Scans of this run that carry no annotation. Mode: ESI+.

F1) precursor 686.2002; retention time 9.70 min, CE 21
221.0836:7
243.7354:6
286.1546:6
357.0674:14
360.0275:8
361.0254:8
364.1355:6
429.0877:13
431.0881:19
585.6687:7
686.2009:100

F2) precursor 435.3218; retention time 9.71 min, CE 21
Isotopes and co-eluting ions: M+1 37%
154.1862:34
354.6947:30
433.1802:37
435.3260:100

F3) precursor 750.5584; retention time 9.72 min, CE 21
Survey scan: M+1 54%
88.1120:100
750.5582:65

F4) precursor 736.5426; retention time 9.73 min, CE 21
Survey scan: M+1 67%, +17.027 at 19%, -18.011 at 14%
98.8687:2
207.8193:2
341.2202:2
414.9636:2
495.2646:2
551.3263:9
607.3902:12
663.4514:12
736.5421:100

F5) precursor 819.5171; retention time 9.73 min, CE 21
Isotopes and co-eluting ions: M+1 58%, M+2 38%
156.1382:73
156.1752:100
392.8380:76
427.3525:64
634.5753:72
649.6958:66
784.6101:80

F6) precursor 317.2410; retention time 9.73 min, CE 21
102.1277:100
138.0634:11
161.9037:11

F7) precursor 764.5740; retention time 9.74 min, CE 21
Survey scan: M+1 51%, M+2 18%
102.1276:100
764.5742:34

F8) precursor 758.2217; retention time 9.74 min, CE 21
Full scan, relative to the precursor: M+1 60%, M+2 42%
104.8972:2
134.8198:2
138.0439:3
149.0448:9
160.8280:2
167.0551:4
184.0734:23
221.0844:6
225.0430:6
229.8789:3
239.0949:6
281.0511:17
299.0616:25
321.1515:2
341.0187:8
355.0699:12
359.0284:19
362.6940:3
415.0353:15
429.0878:12
503.1083:15
758.2209:100

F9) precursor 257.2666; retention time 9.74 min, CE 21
110.1209:1
173.9082:1
194.0086:1
195.0129:2
196.0049:1
257.2669:100

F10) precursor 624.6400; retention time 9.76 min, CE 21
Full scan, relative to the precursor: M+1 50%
88.1121:100
93.0322:6
94.0145:6
203.0850:41
225.0435:7
295.1041:9
299.3048:9
457.0246:7
537.5348:14
546.2209:7
565.5685:35
565.6126:8
624.6337:75

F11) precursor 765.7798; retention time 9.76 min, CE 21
88.1121:3
102.1277:100
103.1310:16

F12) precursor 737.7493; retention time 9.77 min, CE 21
102.1278:32
129.8464:22
203.0852:100
552.3337:54
553.3325:25
607.3890:25
608.3978:48
660.6614:24
664.4583:65

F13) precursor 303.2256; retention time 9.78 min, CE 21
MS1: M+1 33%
88.1119:24
102.1278:100
104.1177:12
281.7795:12

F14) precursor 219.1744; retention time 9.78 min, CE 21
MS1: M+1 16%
49.9158:2
77.8886:2
96.9393:2
104.0174:2
124.0390:2
142.8925:2
150.1712:2
219.1743:100

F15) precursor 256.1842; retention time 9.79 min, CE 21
88.0757:1
125.1073:1
194.0092:6
256.1841:100

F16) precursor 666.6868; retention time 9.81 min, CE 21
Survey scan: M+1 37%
89.1150:5
97.9410:5
102.1277:100
159.8664:5
177.2082:4
283.2598:5
309.3253:6
445.5213:5
497.2729:5
565.5643:14
580.1315:5
666.6864:24

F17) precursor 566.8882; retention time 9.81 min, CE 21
60.0475:24
158.9643:40
205.2060:24
223.2482:21
281.2953:39
282.2795:67
282.2982:43
283.2821:62
299.3058:23
300.3092:47
310.3100:52
310.3302:45
311.3139:77
327.3371:46
328.3406:100
432.5263:21

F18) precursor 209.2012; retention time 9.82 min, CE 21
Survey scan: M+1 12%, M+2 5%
149.0232:5
167.0337:1
209.2011:100

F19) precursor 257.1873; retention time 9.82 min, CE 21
175.1083:1
195.0124:5
196.0046:2
215.0559:1
257.1874:100

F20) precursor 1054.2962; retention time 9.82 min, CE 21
147.1089:1
149.0449:10
167.0555:1
171.1401:1
221.0844:14
225.0429:8
239.0950:9
281.0508:10
285.0096:3
295.1028:3
299.0417:2
299.0618:22
326.9677:2
341.0179:9
344.9769:2
355.0701:34
359.0285:10
369.1227:2
400.9831:2
415.0368:9
429.0886:15
430.0926:1
503.1098:5
1037.2745:2
1054.2969:100

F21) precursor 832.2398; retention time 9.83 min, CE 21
112.0105:5
121.8682:5
170.1902:7
184.0736:66
185.0770:11
221.0842:15
225.0431:8
239.0947:7
281.0511:8
285.0097:7
299.0620:10
355.0707:46
359.0280:9
415.0369:9
541.3238:8
551.1278:6
631.9523:6
710.4566:7
725.6206:6
745.4745:8
832.2397:100

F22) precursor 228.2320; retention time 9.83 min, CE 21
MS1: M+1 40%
71.9484:3
86.0320:3
168.1746:11
213.1286:3
228.2321:100

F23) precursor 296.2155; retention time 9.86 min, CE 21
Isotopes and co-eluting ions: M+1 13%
125.1073:21
196.9675:1
207.1855:41
296.2154:100

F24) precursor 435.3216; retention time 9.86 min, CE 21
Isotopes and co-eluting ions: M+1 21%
54.9292:21
200.1828:22
213.1507:22
435.3255:100

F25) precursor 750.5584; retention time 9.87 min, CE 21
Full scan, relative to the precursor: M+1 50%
88.1120:100
750.5585:57

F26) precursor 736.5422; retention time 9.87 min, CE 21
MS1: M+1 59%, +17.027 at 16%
116.9790:2
128.9713:2
129.9015:2
356.1960:2
365.7840:2
495.2641:4
551.3286:8
607.3899:12
663.4502:13
736.5428:100

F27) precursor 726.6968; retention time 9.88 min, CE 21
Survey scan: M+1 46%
79.9815:25
102.1278:100
153.0041:28
392.7146:26
450.0557:26

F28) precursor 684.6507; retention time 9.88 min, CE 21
73.0468:16
86.9941:9
94.9363:9
104.8808:9
110.1317:10
123.9603:9
125.0795:9
149.0449:11
161.1332:9
196.8746:8
202.0408:10
221.0836:25
225.0430:11
239.0951:15
281.0514:10
285.0096:15
341.0179:31
355.0696:57
359.0285:76
360.0282:16
402.2798:9
429.0888:100
430.0897:34
479.3116:9

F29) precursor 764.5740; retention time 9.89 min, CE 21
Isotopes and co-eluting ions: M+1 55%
102.1277:100
764.5742:41

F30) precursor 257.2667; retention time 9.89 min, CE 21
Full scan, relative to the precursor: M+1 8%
110.0524:1
125.8967:1
185.0693:1
194.0098:1
195.0122:2
196.0043:1
249.2145:1
257.2668:100

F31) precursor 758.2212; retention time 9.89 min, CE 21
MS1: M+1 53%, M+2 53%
141.1437:2
149.0450:7
184.0734:22
221.0847:8
222.1742:2
225.0427:3
239.0954:4
280.9122:2
281.0516:14
299.0617:24
319.2404:2
336.3778:2
341.0184:6
355.0705:16
359.0292:12
405.2761:2
415.0367:9
429.0884:16
492.3493:3
503.1067:9
758.2216:100

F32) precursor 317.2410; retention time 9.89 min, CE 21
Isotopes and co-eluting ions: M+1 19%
102.1277:100
120.8435:12
134.8529:13
135.8418:14
195.0577:11
203.0850:63
239.7618:11

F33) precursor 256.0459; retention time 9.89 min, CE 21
88.0757:8
125.1072:7
194.0093:58
256.0460:100

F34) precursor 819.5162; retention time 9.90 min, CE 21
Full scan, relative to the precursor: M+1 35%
98.0658:43
136.9980:55
184.0732:100
213.0087:45
282.9265:54
396.3618:53
497.0620:56

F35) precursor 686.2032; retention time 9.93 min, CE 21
73.0469:12
103.0431:9
138.1442:8
297.1279:9
355.0701:13
361.0274:15
431.0849:19
544.8232:9
686.2023:100

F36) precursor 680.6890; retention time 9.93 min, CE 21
87.9966:9
88.1122:29
106.9771:6
135.8377:8
160.1882:7
280.1171:7
284.2954:10
381.0883:9
560.5504:8
662.6798:88
663.4550:11
680.6934:100

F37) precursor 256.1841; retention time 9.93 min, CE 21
88.0757:1
194.0094:5
256.1841:100

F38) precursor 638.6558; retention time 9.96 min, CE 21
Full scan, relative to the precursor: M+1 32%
74.9438:13
76.0863:12
102.1239:19
102.1275:100
103.1313:14
108.9446:13
211.7919:13
383.7454:14
385.4116:14
454.8491:13
538.5402:21
566.5694:15

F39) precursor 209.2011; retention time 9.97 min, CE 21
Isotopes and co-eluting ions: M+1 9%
149.0232:5
167.0340:1
209.2010:100

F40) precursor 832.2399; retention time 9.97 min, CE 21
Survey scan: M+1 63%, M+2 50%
106.0525:5
184.0732:50
185.0770:8
221.0847:9
225.0426:8
238.7542:6
239.0945:8
281.0516:13
299.0624:11
341.0183:8
355.0700:49
359.0281:13
409.9938:5
415.0365:11
437.1037:5
453.9751:6
464.6606:7
593.4702:5
686.5806:5
745.4752:9
832.2399:100

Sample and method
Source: Homo sapiens; human cytomegalovirus
MS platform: Thermo Orbitrap Exploris 240
Study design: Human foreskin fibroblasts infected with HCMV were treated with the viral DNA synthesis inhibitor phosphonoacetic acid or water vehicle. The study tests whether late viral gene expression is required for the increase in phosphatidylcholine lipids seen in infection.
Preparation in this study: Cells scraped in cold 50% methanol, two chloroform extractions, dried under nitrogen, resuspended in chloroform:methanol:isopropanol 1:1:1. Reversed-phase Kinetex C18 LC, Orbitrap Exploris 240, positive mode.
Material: cultured primary fibroblast cells
Time: 72 hours post infection
Method: positive mode, reversed phase C18
Strain: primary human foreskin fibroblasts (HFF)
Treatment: HCMV infection with vehicle (water)
Project: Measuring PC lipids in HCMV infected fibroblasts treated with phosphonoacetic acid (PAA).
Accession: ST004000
